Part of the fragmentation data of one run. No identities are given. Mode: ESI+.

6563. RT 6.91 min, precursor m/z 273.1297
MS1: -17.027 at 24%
70.067 / 100, 84.046 / 9, 98.040 / 36, 110.976 / 9, 111.090 / 9, 111.977 / 4, 112.961 / 4, 114.060 / 9, 116.077 / 18, 122.048 / 4, 123.056 / 4, 125.072 / 9, 140.053 / 9, 152.055 / 9, 158.061 / 42, 198.070 / 9, 199.109 / 9, 232.964 / 9

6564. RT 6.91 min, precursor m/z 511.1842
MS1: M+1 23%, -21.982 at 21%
123.062 / 22, 136.065 / 22, 159.195 / 11, 167.088 / 11, 168.913 / 11, 173.825 / 11, 179.038 / 11, 180.068 / 11, 191.120 / 11, 202.981 / 22, 213.130 / 22, 253.143 / 22, 364.074 / 32, 365.126 / 100, 442.895 / 22, 448.928 / 22, 460.713 / 22, 509.600 / 22

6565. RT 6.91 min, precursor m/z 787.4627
135.987 / 12, 168.077 / 6, 168.973 / 6, 177.931 / 6, 232.092 / 12, 238.067 / 12, 288.071 / 12, 348.081 / 12, 455.839 / 12, 511.191 / 25, 516.185 / 12, 562.278 / 12, 567.351 / 12, 642.338 / 12, 740.665 / 12, 741.411 / 12, 767.933 / 12, 787.466 / 100

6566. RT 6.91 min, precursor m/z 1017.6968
158.195 / 16, 190.885 / 16, 214.022 / 16, 264.074 / 16, 274.943 / 16, 323.216 / 16, 333.976 / 16, 504.600 / 16, 518.193 / 16, 524.080 / 16, 524.820 / 16, 542.098 / 41, 564.072 / 45, 664.159 / 100, 665.151 / 25, 686.133 / 33, 687.128 / 16, 787.399 / 16

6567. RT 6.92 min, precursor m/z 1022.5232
216.852 / 50, 267.936 / 50, 313.163 / 50, 330.089 / 50, 389.295 / 50, 396.345 / 50, 422.650 / 50, 469.655 / 50, 490.936 / 50, 540.927 / 50, 565.084 / 50, 633.910 / 50, 640.256 / 50, 664.140 / 50, 686.144 / 50, 708.279 / 100, 964.543 / 50, 989.273 / 50

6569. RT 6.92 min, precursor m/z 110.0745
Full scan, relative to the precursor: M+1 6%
40.980 / 7, 42.036 / 8, 42.939 / 8, 46.986 / 7, 49.060 / 8, 54.034 / 8, 55.045 / 8, 56.050 / 100, 66.035 / 25, 69.034 / 8, 72.956 / 8, 81.049 / 34, 82.059 / 34, 83.062 / 49, 90.898 / 8, 93.053 / 34, 95.954 / 8, 106.118 / 8

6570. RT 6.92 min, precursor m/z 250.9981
45.036 / 4, 59.053 / 12, 60.030 / 4, 69.038 / 4, 70.067 / 4, 72.083 / 4, 76.023 / 4, 84.047 / 19, 86.061 / 8, 128.072 / 8, 130.055 / 15, 152.074 / 12, 158.954 / 32, 170.089 / 8, 176.974 / 8, 196.970 / 47, 223.985 / 100, 244.905 / 8

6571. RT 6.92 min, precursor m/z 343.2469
70.069 / 9, 72.082 / 100, 90.055 / 6, 97.027 / 61, 98.033 / 53, 113.042 / 6, 116.076 / 6, 123.061 / 9, 130.058 / 6, 132.079 / 12, 136.067 / 6, 175.124 / 9, 200.944 / 6, 228.076 / 6, 236.005 / 6, 245.090 / 6, 255.151 / 6, 343.242 / 9

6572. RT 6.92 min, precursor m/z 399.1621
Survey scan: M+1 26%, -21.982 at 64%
70.070 / 12, 72.082 / 12, 85.995 / 6, 97.034 / 33, 98.035 / 12, 100.077 / 29, 102.058 / 29, 110.075 / 12, 123.055 / 6, 131.028 / 6, 136.065 / 100, 155.073 / 6, 187.083 / 12, 250.103 / 82, 298.114 / 18, 302.141 / 18, 341.913 / 12, 343.422 / 12

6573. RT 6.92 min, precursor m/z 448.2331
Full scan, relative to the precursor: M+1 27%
97.030 / 7, 102.056 / 7, 112.093 / 7, 114.071 / 7, 115.089 / 13, 123.064 / 7, 130.055 / 13, 140.090 / 7, 250.109 / 10, 283.084 / 7, 286.173 / 10, 302.150 / 7, 308.150 / 7, 361.202 / 18, 371.191 / 10, 400.216 / 10, 430.226 / 13, 448.235 / 100

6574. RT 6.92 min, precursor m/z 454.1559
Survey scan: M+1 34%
97.035 / 8, 123.052 / 8, 130.031 / 8, 136.067 / 25, 138.061 / 8, 145.060 / 16, 179.037 / 8, 181.049 / 100, 195.179 / 8, 198.094 / 8, 201.038 / 8, 203.051 / 8, 241.962 / 16, 298.983 / 16, 325.121 / 16, 408.973 / 16, 448.235 / 44, 454.158 / 25

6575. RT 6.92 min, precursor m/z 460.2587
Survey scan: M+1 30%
84.086 / 5, 129.106 / 100, 198.131 / 5, 216.141 / 36, 267.158 / 4, 309.170 / 13, 327.172 / 8, 345.193 / 4, 363.203 / 5, 443.227 / 4, 460.261 / 18

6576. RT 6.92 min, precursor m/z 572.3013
86.098 / 6, 94.918 / 6, 112.113 / 6, 113.031 / 6, 114.066 / 6, 129.109 / 18, 136.061 / 12, 163.065 / 12, 198.131 / 24, 216.134 / 24, 244.188 / 12, 261.164 / 12, 295.112 / 12, 309.170 / 18, 457.278 / 82, 460.255 / 18, 554.078 / 12, 572.300 / 100

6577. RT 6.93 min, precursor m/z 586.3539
65.051 / 20, 104.109 / 20, 124.914 / 20, 127.168 / 20, 129.108 / 20, 143.086 / 20, 145.140 / 40, 152.815 / 20, 157.057 / 20, 180.167 / 20, 202.967 / 20, 252.983 / 20, 272.138 / 20, 285.169 / 20, 314.172 / 40, 457.281 / 40, 495.584 / 40, 572.294 / 100

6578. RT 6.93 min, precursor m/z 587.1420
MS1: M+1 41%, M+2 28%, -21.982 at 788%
86.101 / 6, 97.033 / 19, 97.975 / 6, 147.134 / 6, 212.051 / 13, 222.117 / 6, 240.010 / 6, 246.114 / 6, 249.128 / 6, 278.082 / 13, 314.032 / 13, 344.196 / 19, 458.102 / 84, 480.745 / 13, 543.310 / 32, 569.141 / 19, 569.349 / 13, 587.138 / 100

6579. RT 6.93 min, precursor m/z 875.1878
428.054 / 3, 524.084 / 16, 542.089 / 20, 664.145 / 100, 735.069 / 3, 753.056 / 3

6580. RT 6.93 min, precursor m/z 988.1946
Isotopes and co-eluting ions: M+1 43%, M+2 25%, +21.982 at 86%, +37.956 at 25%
524.077 / 7, 542.089 / 15, 664.152 / 100, 875.500 / 9

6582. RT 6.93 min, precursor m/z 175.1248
70.068 / 100, 72.084 / 4, 84.084 / 7, 100.994 / 7, 130.071 / 4

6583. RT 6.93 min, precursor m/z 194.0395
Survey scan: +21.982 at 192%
42.032 / 12, 43.021 / 12, 44.050 / 62, 44.936 / 12, 57.036 / 12, 58.996 / 12, 60.994 / 25, 63.009 / 12, 67.044 / 12, 70.065 / 25, 70.884 / 12, 72.045 / 12, 85.016 / 12, 86.989 / 12, 96.048 / 12, 105.005 / 25, 114.068 / 100, 148.042 / 25

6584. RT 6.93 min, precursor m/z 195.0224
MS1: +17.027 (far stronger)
44.052 / 100, 45.056 / 100, 58.996 / 100, 67.989 / 100, 69.884 / 100, 70.973 / 100, 80.050 / 100, 82.054 / 100, 83.046 / 100, 95.064 / 100, 98.987 / 100, 108.023 / 100, 115.044 / 100, 123.982 / 100, 128.914 / 86, 129.063 / 86, 130.859 / 86, 135.071 / 100

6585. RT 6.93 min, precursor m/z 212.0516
43.030 / 8, 44.051 / 100, 87.057 / 7, 90.057 / 29, 114.071 / 20, 123.000 / 22, 123.982 / 45

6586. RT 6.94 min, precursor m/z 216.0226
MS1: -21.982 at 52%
43.031 / 4, 44.050 / 35, 62.963 / 8, 66.926 / 4, 69.047 / 8, 79.057 / 4, 80.977 / 8, 84.044 / 4, 86.075 / 8, 87.057 / 17, 90.055 / 78, 98.003 / 8, 114.072 / 68, 115.056 / 12, 123.000 / 53, 123.981 / 100, 132.080 / 8, 136.054 / 12

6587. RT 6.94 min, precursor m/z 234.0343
56.051 / 15, 78.036 / 4, 80.049 / 4, 84.046 / 15, 90.058 / 9, 106.031 / 5, 111.048 / 4, 112.041 / 4, 123.056 / 100, 136.054 / 46, 155.072 / 5, 173.086 / 5

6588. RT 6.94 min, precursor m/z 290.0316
44.050 / 77, 70.069 / 22, 78.989 / 6, 90.057 / 100, 114.068 / 44, 116.073 / 9, 123.061 / 36, 136.054 / 30, 157.974 / 12, 175.128 / 15, 182.969 / 98, 183.952 / 65, 187.064 / 9, 200.978 / 41, 201.966 / 30, 215.053 / 15, 226.011 / 9, 254.007 / 42

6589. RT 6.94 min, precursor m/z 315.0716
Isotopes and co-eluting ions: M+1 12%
41.038 / 4, 60.048 / 4, 69.035 / 5, 70.065 / 11, 84.087 / 4, 90.058 / 4, 96.047 / 9, 97.033 / 100, 114.065 / 5, 129.116 / 4, 171.094 / 4, 182.047 / 5, 183.950 / 4, 184.108 / 4, 203.996 / 4, 257.078 / 4

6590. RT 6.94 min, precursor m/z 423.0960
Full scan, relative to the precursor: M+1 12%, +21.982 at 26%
90.058 / 10, 114.071 / 12, 194.038 / 4, 195.024 / 6, 212.053 / 100

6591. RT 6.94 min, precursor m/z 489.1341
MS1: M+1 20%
184.077 / 35, 212.053 / 19, 226.092 / 7, 264.050 / 100, 280.113 / 4, 360.076 / 46, 378.089 / 20, 489.129 / 4

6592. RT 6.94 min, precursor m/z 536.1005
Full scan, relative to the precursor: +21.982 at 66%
212.053 / 100, 264.052 / 8, 281.057 / 4, 360.082 / 4

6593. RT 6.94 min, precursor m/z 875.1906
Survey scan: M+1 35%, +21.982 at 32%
212.057 / 5, 524.077 / 8, 542.092 / 18, 664.148 / 100

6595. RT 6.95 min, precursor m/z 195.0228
40.915 / 29, 44.051 / 33, 45.036 / 33, 77.995 / 29, 79.058 / 29, 79.938 / 29, 81.046 / 33, 95.088 / 33, 109.064 / 33, 112.989 / 33, 114.961 / 29, 115.074 / 67, 116.060 / 29, 123.984 / 100, 124.087 / 33, 136.056 / 33, 149.086 / 33, 163.067 / 33

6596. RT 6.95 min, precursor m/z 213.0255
43.029 / 4, 44.050 / 100, 45.053 / 56, 70.068 / 6, 87.056 / 4, 88.065 / 6, 90.058 / 21, 91.061 / 39, 98.003 / 9, 115.074 / 26, 116.073 / 5, 123.000 / 26, 123.984 / 49, 124.986 / 19

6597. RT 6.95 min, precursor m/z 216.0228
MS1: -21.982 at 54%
43.010 / 20, 44.050 / 40, 70.068 / 20, 81.022 / 20, 85.041 / 20, 87.059 / 20, 90.061 / 20, 91.060 / 20, 98.975 / 20, 101.042 / 20, 112.031 / 20, 114.071 / 20, 115.077 / 20, 122.997 / 20, 123.976 / 40, 124.991 / 20, 127.987 / 20, 136.049 / 100

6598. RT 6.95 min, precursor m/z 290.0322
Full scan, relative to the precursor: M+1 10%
44.050 / 100, 58.065 / 5, 70.067 / 11, 87.059 / 5, 90.057 / 89, 96.048 / 5, 114.066 / 76, 132.082 / 11, 140.944 / 11, 157.971 / 14, 169.972 / 11, 182.967 / 80, 183.953 / 82, 200.984 / 19, 201.965 / 39, 215.063 / 8, 254.007 / 35, 255.000 / 8

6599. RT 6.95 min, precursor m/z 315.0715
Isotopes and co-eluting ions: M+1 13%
46.066 / 5, 60.051 / 5, 69.035 / 10, 70.068 / 13, 84.084 / 5, 90.057 / 10, 96.048 / 7, 97.030 / 100, 114.057 / 24, 117.068 / 5, 129.108 / 5, 182.971 / 5, 200.972 / 5, 201.959 / 5, 269.143 / 5

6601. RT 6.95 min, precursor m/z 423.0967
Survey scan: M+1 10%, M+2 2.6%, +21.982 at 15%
90.055 / 6, 114.071 / 12, 194.038 / 4, 212.053 / 100

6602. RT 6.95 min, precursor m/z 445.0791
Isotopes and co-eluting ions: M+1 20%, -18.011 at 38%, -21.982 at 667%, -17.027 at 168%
90.058 / 3, 114.068 / 10, 136.054 / 70, 156.081 / 3, 194.044 / 4, 212.053 / 70, 216.025 / 100, 217.007 / 3, 234.031 / 19

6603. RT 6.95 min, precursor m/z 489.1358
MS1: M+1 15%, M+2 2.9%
184.079 / 25, 226.089 / 6, 264.049 / 100, 360.076 / 34, 378.086 / 11, 489.138 / 4

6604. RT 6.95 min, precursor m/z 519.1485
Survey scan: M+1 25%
76.024 / 4, 114.069 / 4, 162.031 / 13, 179.055 / 62, 184.081 / 13, 212.055 / 46, 233.069 / 21, 245.065 / 3, 264.052 / 52, 308.101 / 100, 347.038 / 3, 360.076 / 19, 378.094 / 6, 489.141 / 5

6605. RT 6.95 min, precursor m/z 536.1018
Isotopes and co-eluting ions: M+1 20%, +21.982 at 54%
90.058 / 3, 212.050 / 100, 281.061 / 6, 308.111 / 5

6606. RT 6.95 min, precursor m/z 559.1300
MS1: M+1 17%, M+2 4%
136.067 / 31, 348.086 / 100

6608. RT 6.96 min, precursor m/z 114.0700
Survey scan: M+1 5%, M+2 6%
41.041 / 4, 43.032 / 11, 44.050 / 100, 114.068 / 4

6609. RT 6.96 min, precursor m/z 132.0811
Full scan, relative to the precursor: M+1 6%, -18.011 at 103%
43.031 / 22, 44.050 / 100, 62.932 / 7, 68.053 / 6, 86.060 / 6, 90.057 / 13

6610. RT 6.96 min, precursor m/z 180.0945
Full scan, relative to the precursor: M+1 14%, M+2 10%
42.036 / 14, 56.967 / 14, 57.069 / 14, 68.051 / 14, 69.047 / 29, 86.038 / 14, 93.046 / 14, 95.064 / 14, 107.025 / 100, 108.059 / 14, 110.073 / 36, 135.072 / 49, 138.073 / 36, 151.064 / 29, 162.099 / 22, 163.065 / 29, 165.072 / 29, 180.095 / 22

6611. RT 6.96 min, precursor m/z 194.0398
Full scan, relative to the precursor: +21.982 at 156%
42.035 / 20, 43.032 / 10, 44.050 / 64, 57.034 / 10, 58.996 / 10, 60.059 / 10, 67.052 / 10, 69.036 / 20, 70.067 / 10, 70.937 / 10, 71.071 / 20, 72.047 / 10, 73.089 / 10, 85.041 / 20, 114.069 / 100, 118.036 / 20, 122.995 / 30, 138.071 / 20

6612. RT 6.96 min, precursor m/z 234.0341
56.050 / 11, 80.054 / 7, 83.040 / 5, 84.046 / 12, 111.048 / 7, 123.058 / 100, 136.052 / 66

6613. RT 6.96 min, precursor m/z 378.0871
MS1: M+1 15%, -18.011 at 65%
64.997 / 4, 69.033 / 4, 78.037 / 7, 84.051 / 7, 86.099 / 7, 97.030 / 4, 104.109 / 7, 107.055 / 7, 110.072 / 4, 123.064 / 14, 125.005 / 7, 136.052 / 11, 166.081 / 7, 179.116 / 7, 184.081 / 100, 212.053 / 7, 246.032 / 7, 264.052 / 49

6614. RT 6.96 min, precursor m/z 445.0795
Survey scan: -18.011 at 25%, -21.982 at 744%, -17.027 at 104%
84.044 / 3, 136.054 / 50, 163.006 / 3, 184.079 / 3, 212.048 / 3, 213.091 / 6, 216.023 / 100, 217.005 / 5, 234.031 / 14, 295.977 / 3, 341.048 / 3, 363.002 / 5, 384.995 / 3, 409.035 / 3

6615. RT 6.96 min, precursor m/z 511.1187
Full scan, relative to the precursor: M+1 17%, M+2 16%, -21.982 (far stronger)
86.097 / 34, 104.112 / 15, 134.039 / 15, 136.054 / 12, 177.040 / 9, 186.033 / 9, 206.060 / 38, 226.096 / 17, 226.957 / 76, 286.035 / 12, 322.986 / 12, 328.042 / 46, 341.001 / 19, 364.074 / 12, 382.061 / 15, 400.078 / 42, 452.046 / 79, 511.118 / 100

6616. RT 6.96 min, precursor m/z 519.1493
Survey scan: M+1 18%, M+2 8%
76.023 / 6, 114.068 / 6, 144.016 / 3, 162.027 / 10, 179.054 / 65, 194.036 / 3, 212.053 / 32, 233.071 / 13, 291.068 / 4, 308.108 / 100, 511.115 / 3

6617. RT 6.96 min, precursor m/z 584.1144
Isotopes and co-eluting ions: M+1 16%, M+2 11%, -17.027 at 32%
97.030 / 100, 176.998 / 4, 179.054 / 4, 227.077 / 6, 274.980 / 15, 292.996 / 10, 307.041 / 12, 308.103 / 6, 405.026 / 50

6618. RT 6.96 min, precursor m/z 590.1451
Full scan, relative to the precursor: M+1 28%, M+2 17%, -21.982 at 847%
97.031 / 16, 195.075 / 4, 227.073 / 4, 274.976 / 4, 292.994 / 5, 296.098 / 4, 299.034 / 4, 307.046 / 4, 329.035 / 4, 362.057 / 5, 404.074 / 4, 405.026 / 16, 427.004 / 12, 428.007 / 17, 443.091 / 15, 461.091 / 28, 572.132 / 56, 590.145 / 100

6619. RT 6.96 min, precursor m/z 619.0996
112.050 / 6, 114.066 / 6, 132.083 / 11, 136.064 / 48, 212.055 / 14, 232.086 / 6, 250.105 / 8, 272.019 / 11, 314.097 / 6, 327.101 / 6, 333.091 / 6, 348.086 / 100, 362.004 / 6, 407.252 / 6, 488.029 / 29, 542.082 / 8, 572.119 / 8, 590.159 / 11

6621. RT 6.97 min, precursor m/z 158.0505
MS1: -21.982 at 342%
41.044 / 43, 43.023 / 43, 44.051 / 50, 46.019 / 50, 51.013 / 50, 56.970 / 100, 69.057 / 50, 69.929 / 50, 70.071 / 100, 72.089 / 100, 74.963 / 50, 82.054 / 50, 83.065 / 100, 84.063 / 50, 93.028 / 50, 95.046 / 50, 110.073 / 100, 112.084 / 50

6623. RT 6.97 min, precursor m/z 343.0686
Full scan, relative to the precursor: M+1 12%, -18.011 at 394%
70.031 / 6, 72.082 / 67, 84.048 / 58, 88.042 / 53, 90.057 / 27, 97.031 / 51, 98.034 / 66, 102.060 / 58, 130.053 / 73, 132.080 / 100, 136.044 / 4, 148.066 / 50, 158.052 / 4, 175.124 / 6, 185.064 / 4, 255.153 / 4

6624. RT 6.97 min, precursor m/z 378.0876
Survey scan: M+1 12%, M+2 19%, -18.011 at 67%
44.046 / 6, 70.036 / 11, 72.081 / 11, 74.099 / 11, 84.045 / 11, 86.099 / 6, 90.055 / 11, 97.028 / 11, 104.111 / 11, 132.085 / 17, 135.083 / 11, 154.087 / 11, 156.079 / 11, 166.064 / 11, 179.119 / 11, 184.077 / 100, 264.051 / 99, 360.070 / 11

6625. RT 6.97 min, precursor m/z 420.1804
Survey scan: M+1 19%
43.057 / 4, 70.070 / 4, 86.096 / 4, 97.031 / 8, 104.111 / 100, 116.075 / 11, 125.006 / 4, 184.079 / 12, 194.038 / 4, 199.042 / 6, 227.075 / 4, 258.118 / 90, 365.410 / 4

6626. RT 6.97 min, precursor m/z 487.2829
70.065 / 3, 104.109 / 3, 116.072 / 3, 129.106 / 3, 140.020 / 3, 149.070 / 2, 184.081 / 2, 199.117 / 2, 229.138 / 2, 237.142 / 2, 243.058 / 2, 258.127 / 4, 326.199 / 5, 343.213 / 3, 383.218 / 3, 416.243 / 10, 470.258 / 5, 487.277 / 100

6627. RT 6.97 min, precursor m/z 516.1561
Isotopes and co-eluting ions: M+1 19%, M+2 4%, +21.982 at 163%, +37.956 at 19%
90.057 / 6, 114.067 / 3, 212.052 / 100

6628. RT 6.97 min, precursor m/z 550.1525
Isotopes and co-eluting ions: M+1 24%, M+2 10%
130.056 / 7, 136.044 / 11, 170.032 / 8, 177.041 / 100, 211.079 / 13, 212.048 / 6, 231.052 / 51, 235.028 / 14, 243.052 / 31, 245.069 / 26, 271.035 / 18, 288.080 / 6, 306.088 / 14, 318.072 / 9, 346.067 / 10, 421.103 / 68, 475.119 / 27, 550.150 / 15

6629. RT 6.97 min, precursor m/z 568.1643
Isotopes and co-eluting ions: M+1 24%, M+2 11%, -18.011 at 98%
136.042 / 4, 177.039 / 100, 211.077 / 8, 231.050 / 25, 235.036 / 3, 243.049 / 21, 245.069 / 11, 271.030 / 9, 288.068 / 5, 306.086 / 19, 346.064 / 6, 421.103 / 93, 475.116 / 28, 550.150 / 50

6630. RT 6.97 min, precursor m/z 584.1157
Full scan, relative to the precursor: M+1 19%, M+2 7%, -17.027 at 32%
97.032 / 100, 227.073 / 4, 274.980 / 11, 292.996 / 7, 307.045 / 7, 405.026 / 49, 421.103 / 4

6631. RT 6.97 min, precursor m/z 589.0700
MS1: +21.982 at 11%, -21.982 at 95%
97.031 / 11, 200.940 / 5, 249.056 / 4, 296.961 / 6, 307.050 / 4, 329.025 / 5, 405.026 / 8, 427.007 / 100

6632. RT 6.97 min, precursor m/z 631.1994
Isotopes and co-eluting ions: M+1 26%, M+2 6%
327.093 / 100, 427.010 / 5

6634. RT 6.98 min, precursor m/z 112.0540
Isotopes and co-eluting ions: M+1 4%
41.016 / 21, 42.035 / 50, 43.033 / 21, 44.978 / 21, 46.023 / 21, 47.001 / 21, 52.021 / 50, 53.063 / 21, 54.038 / 21, 54.905 / 21, 56.934 / 21, 60.935 / 25, 62.927 / 21, 67.036 / 25, 68.022 / 25, 69.049 / 75, 94.041 / 75, 95.030 / 100

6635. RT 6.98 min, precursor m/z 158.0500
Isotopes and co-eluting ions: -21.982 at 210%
41.040 / 50, 42.031 / 50, 43.017 / 50, 56.052 / 50, 58.067 / 50, 63.914 / 50, 67.031 / 50, 69.070 / 50, 70.065 / 100, 71.034 / 50, 72.087 / 50, 80.110 / 50, 80.972 / 50, 82.054 / 50, 83.064 / 100, 84.067 / 50, 85.069 / 50, 110.073 / 100

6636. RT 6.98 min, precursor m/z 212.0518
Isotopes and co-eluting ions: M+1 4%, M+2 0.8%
43.030 / 10, 44.051 / 100, 87.057 / 10, 90.057 / 34, 114.070 / 23, 115.050 / 3, 123.000 / 28, 123.982 / 53

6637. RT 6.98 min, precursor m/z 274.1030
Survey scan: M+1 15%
44.051 / 15, 60.047 / 10, 68.051 / 10, 70.068 / 15, 84.047 / 10, 86.078 / 10, 87.060 / 10, 90.055 / 68, 95.050 / 10, 96.044 / 10, 98.100 / 20, 99.057 / 15, 102.056 / 10, 108.046 / 10, 114.070 / 32, 121.028 / 28, 123.003 / 31, 123.984 / 100

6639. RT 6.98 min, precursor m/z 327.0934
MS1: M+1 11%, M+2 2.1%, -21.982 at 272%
70.031 / 5, 84.045 / 47, 88.042 / 73, 97.032 / 9, 98.986 / 14, 102.060 / 17, 112.055 / 5, 124.039 / 9, 130.054 / 56, 136.067 / 3, 148.064 / 37, 152.036 / 31, 156.032 / 5, 158.050 / 3, 170.045 / 26, 180.032 / 17, 198.044 / 100, 281.084 / 3

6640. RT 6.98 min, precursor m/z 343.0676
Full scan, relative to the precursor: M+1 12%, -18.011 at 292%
44.051 / 6, 57.064 / 3, 69.034 / 3, 70.065 / 3, 72.081 / 100, 90.058 / 6, 97.030 / 54, 98.033 / 40, 112.050 / 3, 114.040 / 5, 132.080 / 37, 175.128 / 6, 198.046 / 5, 212.048 / 3, 228.073 / 3, 229.142 / 3, 240.238 / 3, 244.172 / 3

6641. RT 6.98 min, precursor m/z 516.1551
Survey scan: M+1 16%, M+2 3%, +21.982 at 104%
90.057 / 4, 114.067 / 9, 212.050 / 100

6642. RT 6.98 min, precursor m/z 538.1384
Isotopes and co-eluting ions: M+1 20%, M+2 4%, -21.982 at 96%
97.031 / 5, 136.054 / 11, 170.049 / 4, 212.050 / 11, 216.020 / 34, 234.035 / 10, 327.098 / 100

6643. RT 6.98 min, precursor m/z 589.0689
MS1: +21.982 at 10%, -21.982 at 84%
200.938 / 4, 249.056 / 4, 296.964 / 4, 314.976 / 3, 329.022 / 5, 347.030 / 3, 427.007 / 100

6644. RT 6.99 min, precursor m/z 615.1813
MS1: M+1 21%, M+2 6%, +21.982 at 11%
112.055 / 100, 324.070 / 33, 427.012 / 6

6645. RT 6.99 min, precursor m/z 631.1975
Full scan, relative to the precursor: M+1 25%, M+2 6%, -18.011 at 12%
112.055 / 7, 327.093 / 100

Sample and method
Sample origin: Homo sapiens
Acquired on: ABI Sciex 6600 TripleTOF
Sample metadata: genotype: wild type; material: breast cancer cells; strain: MCF-7; chromatography: Reversed phase; ACQUITY UPLC BEH Amide (100 x 2.1mm,1.7um); sample source: MCF-7 cell
Study: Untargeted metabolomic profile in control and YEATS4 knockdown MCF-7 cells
